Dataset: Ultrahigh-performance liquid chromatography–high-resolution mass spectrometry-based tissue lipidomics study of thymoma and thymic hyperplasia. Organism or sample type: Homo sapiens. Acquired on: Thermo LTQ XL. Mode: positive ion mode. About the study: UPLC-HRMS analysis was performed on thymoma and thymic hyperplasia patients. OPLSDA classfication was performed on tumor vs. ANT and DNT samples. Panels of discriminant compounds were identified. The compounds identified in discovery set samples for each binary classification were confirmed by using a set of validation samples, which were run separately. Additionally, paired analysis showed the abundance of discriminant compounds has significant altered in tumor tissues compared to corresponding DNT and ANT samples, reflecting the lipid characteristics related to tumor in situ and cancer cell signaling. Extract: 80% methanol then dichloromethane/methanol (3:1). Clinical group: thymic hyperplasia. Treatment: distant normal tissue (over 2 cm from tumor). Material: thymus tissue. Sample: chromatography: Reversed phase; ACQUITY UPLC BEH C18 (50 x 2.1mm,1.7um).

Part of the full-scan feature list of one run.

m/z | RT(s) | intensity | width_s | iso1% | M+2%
1041.821 | 975 | 3.0e3 | 6 | - | -
972.799 | 975 | 2.8e3 | 12 | - | -
198.197 | 975 | 2.6e3 | 17 | - | -
338.331 | 976 | 9.9e3 | 20 | - | -
870.799 | 976 | 9.1e3 | 10 | 59 | -
941.697 | 976 | 8.7e3 | 11 | 77 | -
328.284 | 976 | 4.8e3 | 18 | - | -
898.826 | 976 | 4.4e3 | 8 | - | -
968.714 | 976 | 3.7e3 | 7 | - | -
124.039 | 976 | 3.5e3 | 9 | - | -
867.782 | 976 | 3.4e3 | 16 | - | -
804.778 | 977 | 1.0e4 | 7 | 43 | -
897.828 | 977 | 3.7e3 | 6 | - | -
384.379 | 977 | 3.7e3 | 5 | - | -
139.050 | 977 | 3.4e3 | 12 | - | -
882.752 | 977 | 3.4e3 | 12 | - | -
892.795 | 978 | 2.2e4 | 21 | - | -
778.762 | 978 | 5.2e3 | 5 | - | -
426.321 | 978 | 3.9e3 | 17 | - | -
909.771 | 978 | 3.8e3 | 9 | - | -
151.035 | 978 | 3.7e3 | 19 | - | -
158.117 | 978 | 3.1e3 | 12 | - | -
967.713 | 978 | 2.5e3 | 7 | - | -
780.707 | 979 | 4.5e4 | 18 | 49 | -
832.738 | 979 | 3.6e4 | 17 | 57 | -
754.690 | 979 | 1.5e4 | 18 | - | -
946.840 | 979 | 7.8e3 | 28 | - | -
174.128 | 979 | 6.3e3 | 30 | - | -
299.306 | 979 | 5.8e3 | 33 | - | -
471.451 | 979 | 4.4e3 | 17 | - | -
428.391 | 979 | 4.3e3 | 9 | - | -
384.311 | 979 | 4.1e3 | 10 | - | -
944.830 | 979 | 2.9e3 | 7 | - | -
237.112 | 979 | 2.9e3 | 9 | - | -
300.202 | 979 | 2.5e3 | 9 | - | -
184.170 | 980 | 3.2e4 | 133 | - | -
811.678 | 980 | 5.2e3 | 10 | 47 | -
863.707 | 980 | 5.1e3 | 7 | - | -
879.682 | 980 | 4.2e3 | 5 | 72 | -
785.660 | 980 | 3.2e3 | 9 | - | -
